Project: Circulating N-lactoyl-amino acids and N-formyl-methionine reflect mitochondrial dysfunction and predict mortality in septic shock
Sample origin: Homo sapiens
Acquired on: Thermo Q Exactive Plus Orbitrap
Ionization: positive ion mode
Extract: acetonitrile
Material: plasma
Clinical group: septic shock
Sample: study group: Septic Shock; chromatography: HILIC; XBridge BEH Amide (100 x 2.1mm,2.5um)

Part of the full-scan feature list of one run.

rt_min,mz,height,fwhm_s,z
2.10,174.113,3.0e5,26,-
2.10,186.126,2.6e5,11,-
2.10,480.345,2.3e5,23,1
2.10,226.180,2.2e5,18,-
2.10,627.534,1.7e5,10,1
2.10,199.108,1.5e5,10,-
2.10,337.142,1.2e5,34,-
2.10,211.144,1.1e5,14,-
2.10,876.558,1.0e5,8,-
2.10,415.253,9.4e4,13,-
2.10,444.369,8.4e4,20,-
2.10,244.052,7.6e4,17,-
2.12,393.227,9.8e5,16,1
2.12,189.127,4.8e5,16,1
2.12,357.206,2.7e5,14,-
2.12,244.191,2.5e5,14,-
2.12,299.140,2.1e5,12,1
2.12,155.081,1.5e5,12,-
2.12,91.054,1.5e5,94,-
2.12,451.280,1.2e5,10,-
2.12,103.050,9.7e4,11,-
2.12,205.086,8.5e4,52,-
2.12,880.590,8.4e4,6,-
2.14,375.216,2.5e5,17,-
2.14,297.185,2.2e5,16,-
2.14,159.076,1.9e5,12,-
2.14,101.035,1.6e5,11,-
2.14,134.060,1.0e5,11,-
2.14,140.082,7.9e4,12,-
2.16,313.133,1.4e6,13,1
2.16,339.196,2.4e5,12,-
2.16,570.356,2.1e5,19,-
2.16,252.179,1.4e5,14,-
2.16,195.149,1.2e5,22,-
2.16,221.064,1.1e5,16,-
2.16,357.236,1.0e5,20,-
2.16,259.116,1.0e5,18,-
2.16,198.124,9.3e4,13,-
2.16,464.236,7.8e4,20,-
2.18,75.055,2.9e5,13,-
2.18,123.047,1.6e5,11,-
2.18,496.370,1.4e5,23,-
2.18,225.061,1.1e5,11,-
2.18,148.039,9.5e4,38,-
2.18,87.044,9.3e4,12,-
2.18,122.096,9.0e4,28,-
2.18,153.087,8.8e4,11,-
2.18,386.181,8.4e4,30,-
2.18,239.139,8.3e4,22,-
2.18,287.076,7.8e4,13,-
2.19,274.119,6.6e5,13,-
2.19,86.060,3.7e5,11,-
2.19,195.113,3.5e5,13,-
2.19,194.104,3.2e5,12,-
2.19,508.376,2.7e5,24,-
2.19,156.077,2.1e5,19,-
2.19,188.103,2.0e5,11,-
2.19,321.185,1.8e5,12,-
2.19,153.002,1.2e5,6,-
2.19,175.050,1.1e5,11,-
2.19,167.081,1.1e5,11,-
2.19,508.340,1.0e5,23,-
2.19,550.387,9.4e4,23,-
2.19,153.045,8.7e4,13,-
2.19,199.181,7.6e4,49,-
2.21,220.060,1.0e6,13,-
2.21,330.264,5.4e5,25,-
2.21,167.073,4.4e5,12,-
2.21,273.187,3.6e5,12,-
2.21,384.079,2.8e5,20,-
2.21,442.353,2.5e5,22,1
2.21,271.168,1.8e5,10,-
2.21,194.092,1.6e5,11,-
2.21,164.074,1.4e5,10,-
2.21,271.196,1.4e5,12,-
2.21,234.097,1.2e5,10,-
2.21,574.317,1.2e5,13,-
2.21,153.078,9.7e4,14,-
2.21,206.126,9.3e4,14,-
2.21,483.364,8.2e4,20,-
2.23,136.039,8.8e5,4,-
2.23,154.063,5.2e5,8,1
2.23,85.028,1.9e5,16,-
2.23,176.058,1.2e5,22,-
2.23,153.129,1.2e5,12,-
2.23,110.060,9.6e4,13,-
2.23,316.266,8.9e4,16,-
2.25,90.091,3.3e5,14,-
2.25,528.309,1.4e5,23,-
2.25,127.087,1.4e5,14,-
2.25,275.122,9.8e4,13,-
2.25,440.337,9.1e4,24,-
2.25,533.341,8.6e4,19,-
2.27,526.293,1.0e6,23,1
2.27,340.248,9.8e5,23,1
2.27,494.324,9.3e5,25,-
2.27,482.324,6.7e5,23,-
2.27,365.255,6.3e5,19,-
2.27,510.355,5.2e5,22,1
2.27,205.122,4.7e5,17,-
2.27,503.296,3.4e5,24,-
2.27,130.159,3.4e5,13,-
2.27,414.321,3.2e5,25,1
2.27,222.149,2.2e5,18,-
2.27,566.321,1.8e5,25,-
2.27,272.178,1.6e5,12,-
2.27,178.069,1.5e5,16,-
2.27,211.108,1.3e5,13,-
2.27,297.101,1.3e5,12,-
2.27,331.267,1.3e5,24,-
2.27,455.296,1.2e5,26,-
2.27,104.992,1.2e5,37,-
2.27,337.176,9.0e4,24,-
2.27,389.309,8.7e4,29,-
2.27,504.308,8.7e4,24,-
2.27,509.379,8.4e4,25,-
2.27,560.311,8.3e4,19,-
2.27,182.118,8.1e4,17,-
2.27,658.287,7.8e4,16,-
2.27,309.207,7.5e4,19,-
2.27,417.340,7.4e4,22,-
2.27,364.247,7.3e4,17,-
2.29,169.097,1.3e6,18,1
2.29,130.086,9.5e5,7,1
2.29,542.322,4.7e5,24,1
2.29,426.165,4.1e5,20,1
2.29,267.145,3.3e5,14,1
2.29,430.064,2.2e5,20,-
2.29,481.312,1.8e5,24,-
2.29,173.078,1.6e5,12,-
2.29,251.128,1.3e5,19,-
2.29,991.672,1.3e5,11,1
2.29,232.105,1.1e5,22,-
2.29,450.051,9.4e4,19,-
2.29,410.290,8.2e4,36,-
2.29,621.894,8.1e4,17,-
2.29,580.408,7.7e4,7,-
2.31,478.330,1.1e5,11,-
2.33,329.183,3.2e5,18,-
2.35,116.071,1.3e6,11,1
2.35,502.293,1.2e6,24,-
2.35,130.086,8.9e5,10,-
2.35,389.123,7.8e5,26,-
2.35,480.309,6.8e5,24,-
2.35,454.293,4.9e5,23,-
2.35,259.177,3.2e5,12,-
2.35,214.119,3.0e5,12,-
2.35,495.327,2.5e5,24,-
2.35,108.044,2.5e5,13,-
2.35,554.393,2.4e5,14,1
2.35,416.337,2.2e5,23,-
2.35,499.348,2.1e5,24,-
2.35,85.028,2.0e5,12,-
2.35,339.236,1.9e5,19,-
2.35,223.105,1.6e5,12,-
2.35,924.448,1.2e5,11,-
2.35,500.275,1.1e5,14,-
2.35,94.065,1.1e5,14,-
2.35,451.097,1.0e5,11,-
2.35,225.098,1.0e5,12,-
2.35,276.199,1.0e5,16,-
2.35,123.092,9.5e4,16,-
2.35,92.049,9.4e4,13,-
2.35,835.241,8.5e4,14,1
2.35,366.258,8.4e4,6,-
2.35,558.296,8.2e4,6,-
2.35,153.088,8.0e4,10,-
2.35,476.276,7.8e4,24,-
2.37,478.293,6.3e5,23,1
2.37,329.252,4.6e5,24,-
2.37,534.296,3.7e5,14,1
2.37,387.293,2.7e5,26,-
2.37,412.306,2.6e5,29,1
2.37,124.076,2.0e5,12,-
2.37,191.022,1.8e5,11,-
2.37,483.328,1.7e5,26,-
2.37,621.393,1.1e5,18,-
2.37,305.149,1.1e5,12,-
2.37,548.275,9.6e4,19,-
2.37,434.949,9.0e4,14,3
2.37,577.367,8.1e4,20,2
2.39,274.183,2.5e5,17,1
2.39,241.093,2.3e5,13,-
2.39,176.071,1.2e5,13,-
2.39,218.150,1.2e5,10,-
2.39,524.275,9.6e4,24,-
2.39,196.061,8.7e4,17,-
2.41,160.097,1.2e6,12,1
2.41,429.116,1.1e6,25,1
2.41,338.232,7.5e5,23,-
2.41,151.062,4.5e5,11,-
2.41,148.097,4.5e5,10,-
2.41,445.089,3.6e5,25,1
2.41,194.081,3.4e5,13,-
2.41,595.349,3.4e5,17,1
2.41,145.061,2.7e5,11,-
2.41,162.055,2.4e5,12,-
2.41,238.107,2.3e5,22,1
2.41,599.379,1.1e5,18,-
2.41,417.116,9.8e4,23,-
